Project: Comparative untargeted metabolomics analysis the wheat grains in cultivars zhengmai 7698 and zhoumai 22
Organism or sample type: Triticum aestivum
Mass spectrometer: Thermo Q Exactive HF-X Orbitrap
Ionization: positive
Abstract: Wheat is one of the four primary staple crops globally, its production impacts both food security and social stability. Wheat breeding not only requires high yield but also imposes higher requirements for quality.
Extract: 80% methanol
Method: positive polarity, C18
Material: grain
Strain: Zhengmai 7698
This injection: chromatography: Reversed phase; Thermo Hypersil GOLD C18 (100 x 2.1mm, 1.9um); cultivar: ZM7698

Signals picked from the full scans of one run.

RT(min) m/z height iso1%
5.29 371.1967 2.4e7 24
5.29 695.5567 5.0e6 53
5.29 168.1245 5.0e6 -
5.29 549.1580 4.2e6 -
5.29 402.1397 3.9e6 40
5.30 349.1835 1.0e7 -
5.30 361.1107 5.2e6 -
5.30 246.0740 4.2e6 -
5.30 483.1480 4.1e6 -
5.30 516.1984 3.9e6 -
5.31 169.0502 8.3e6 -
5.31 206.0426 7.1e6 -
5.31 343.1729 3.8e6 -
5.32 547.1451 1.7e7 31
5.32 194.0817 4.9e6 -
5.32 323.1104 4.4e6 -
5.32 479.1740 1.4e7 23
5.32 293.0998 9.0e6 13
5.32 225.1100 9.0e6 -
5.32 277.1184 3.5e6 -
5.33 595.1662 9.7e6 32
5.33 617.1482 4.8e6 35
5.33 715.1869 4.6e6 44
5.33 529.1348 4.1e6 -
5.33 411.1633 3.5e6 -
5.34 771.2137 2.0e7 40
5.34 793.1956 1.1e7 43
5.34 393.2099 7.7e6 -
5.34 376.2234 3.8e6 -
5.35 219.0631 2.3e7 11
5.35 324.1057 1.3e7 -
5.35 406.1113 1.2e7 21
5.35 222.0765 5.3e6 -
5.36 185.0813 2.4e7 -
5.36 249.0737 2.1e7 12
5.36 325.1625 2.0e7 16
5.36 251.1257 1.7e7 13
5.36 197.0814 1.3e7 11
5.36 227.0918 9.7e6 -
5.36 468.2497 7.8e6 28
5.36 261.1448 5.8e6 -
5.36 498.2604 5.2e6 -
5.36 413.1789 3.9e6 -
5.36 405.1375 3.9e6 -
5.36 256.1160 3.4e6 -
5.37 741.2034 1.9e7 40
5.37 433.1345 1.1e7 26
5.37 295.1293 5.6e6 -
5.37 366.1166 4.4e6 -
5.37 635.1952 4.4e6 -
5.37 485.1095 4.2e6 -
5.37 447.1480 4.2e6 -
5.37 509.1750 4.0e6 -
5.38 334.1401 1.8e7 17
5.38 763.1852 1.1e7 46
5.38 437.2362 6.0e6 29
5.39 189.1277 8.6e6 -
5.39 605.2212 7.7e6 36
5.39 508.1797 6.0e6 -
5.39 533.1469 5.1e6 -
5.39 219.1131 5.0e6 -
5.39 249.1576 5.0e6 -
5.39 213.1110 4.8e6 -
5.39 449.1636 4.6e6 -
5.39 571.2369 4.3e6 31
5.39 401.1786 4.1e6 -
5.40 559.1794 1.6e7 30
5.40 589.1898 1.6e7 31
5.40 263.0917 1.1e7 16
5.40 371.1109 5.7e6 -
5.40 251.0906 5.4e6 -
5.40 281.1021 5.2e6 -
5.40 445.1476 3.8e6 -
5.41 381.1524 2.7e7 19
5.41 233.0813 1.1e7 -
5.41 535.1450 9.9e6 28
5.41 359.1701 8.8e6 23
5.41 149.0235 6.7e6 -
5.41 163.0392 5.5e6 -
5.41 557.1274 5.2e6 28
5.41 279.1207 4.9e6 -
5.41 283.1520 4.5e6 -
5.41 481.2629 4.4e6 -
5.41 189.0162 4.2e6 -
5.41 407.1682 4.1e6 -
5.41 301.1269 4.0e6 -
5.41 341.1004 3.7e6 -
5.42 181.0499 1.2e7 12
5.42 413.1212 8.5e6 22
5.42 321.1313 3.8e6 -
5.43 221.1152 8.4e6 -
5.43 247.0944 5.3e6 -
5.43 639.2059 3.5e6 -
5.44 223.1420 7.4e6 -
5.44 211.0943 6.7e6 -
5.44 263.1391 4.7e6 -
5.44 312.1656 4.5e6 -
5.44 271.1156 4.3e6 -
5.44 379.0906 4.2e6 -
5.45 439.1580 2.5e7 21
5.45 347.1216 2.2e7 17
5.45 206.0816 1.7e7 13
5.45 199.0579 1.6e7 8
5.45 325.1398 1.5e7 16
5.45 265.1415 1.2e7 14
5.45 297.1677 8.2e6 -
5.45 385.1608 3.8e6 -
5.45 592.2249 3.8e6 46
5.45 463.1242 3.5e6 -
5.46 495.1846 1.7e7 22
5.46 193.0854 1.3e7 -
5.46 351.1058 1.1e7 17
5.46 603.2057 7.9e6 29
5.46 281.1364 6.0e6 -
5.46 291.0843 4.0e6 -
5.46 619.2007 3.7e6 -
5.46 354.1450 3.5e6 -
5.46 529.1693 3.5e6 -
5.47 305.1363 1.0e7 16
5.47 361.1477 7.8e6 -
5.47 689.2059 6.7e6 30
5.47 561.1587 4.3e6 -
5.47 358.1476 3.5e6 -
5.48 183.0994 1.2e7 -
5.48 401.1598 8.0e6 23
5.48 288.0846 5.9e6 -
5.48 521.2211 4.0e6 -
5.48 443.1322 3.5e6 -
5.49 467.1532 2.0e7 24
5.49 421.1839 1.1e7 21
5.49 159.1019 9.6e6 -
5.49 169.0470 6.0e6 -
5.49 295.1519 5.1e6 -
5.49 335.1341 5.0e6 -
5.49 381.1890 4.8e6 -
5.49 397.1088 4.2e6 -
5.49 527.1537 4.1e6 -
5.49 437.0971 3.9e6 -
5.49 683.2321 3.7e6 38
5.50 369.1183 2.2e7 18
5.50 249.1108 1.8e7 13
5.50 401.1217 8.5e6 21
5.50 445.1707 7.4e6 22
5.50 639.1917 4.6e6 -
5.50 404.1556 3.6e6 -
5.51 183.0657 2.5e7 9
5.51 235.0945 9.5e6 -
5.51 453.2465 6.3e6 26
5.51 221.0788 5.0e6 -
5.52 155.0705 5.8e6 -
5.52 461.1635 5.5e6 -
5.52 149.0963 4.5e6 -
5.52 218.1027 4.3e6 -
5.52 497.1429 3.7e6 -
5.53 425.1788 2.2e7 21
5.53 240.0847 1.6e7 11
5.53 125.0600 9.8e6 -
5.53 457.1477 8.2e6 25
5.53 172.0971 5.4e6 -
5.53 453.0822 3.7e6 -
5.53 255.1209 3.7e6 -
5.53 313.0800 3.5e6 -
5.54 433.2785 2.4e7 21
5.54 241.1437 1.8e7 12
5.54 210.1104 9.7e6 -
5.54 185.0815 8.0e6 -
5.54 357.1165 4.9e6 -
5.54 254.1368 4.9e6 -
5.54 511.1794 4.7e6 -
5.54 215.1257 4.4e6 -
5.54 171.0991 4.4e6 -
5.54 331.1369 4.4e6 -
5.55 226.1418 1.9e7 11
5.55 493.1898 1.7e7 22
5.55 431.2631 1.2e7 -
5.55 485.1597 1.2e7 27
5.55 135.0442 7.2e6 -
5.55 270.0952 4.8e6 -
5.55 137.0598 4.1e6 -
5.55 430.2502 3.7e6 -
5.55 155.1068 3.4e6 -
5.55 429.1528 3.4e6 -
5.56 237.1102 1.7e7 11
5.56 195.0658 1.6e7 10
5.56 194.1155 1.1e7 -
5.56 411.1056 7.8e6 24
5.56 256.0795 5.6e6 -
5.56 411.0903 5.0e6 -
5.56 389.1228 3.7e6 -
5.57 239.1259 7.6e6 -
5.57 356.1164 7.1e6 -
5.57 471.1270 4.7e6 -
5.58 429.2467 1.6e7 -
5.58 473.1999 1.6e7 25
5.58 209.0813 1.0e7 14
5.58 167.0707 8.6e6 -
5.58 259.0944 7.3e6 -
5.58 175.0393 5.8e6 -
5.58 299.0868 4.4e6 -
5.59 195.1022 1.6e7 12
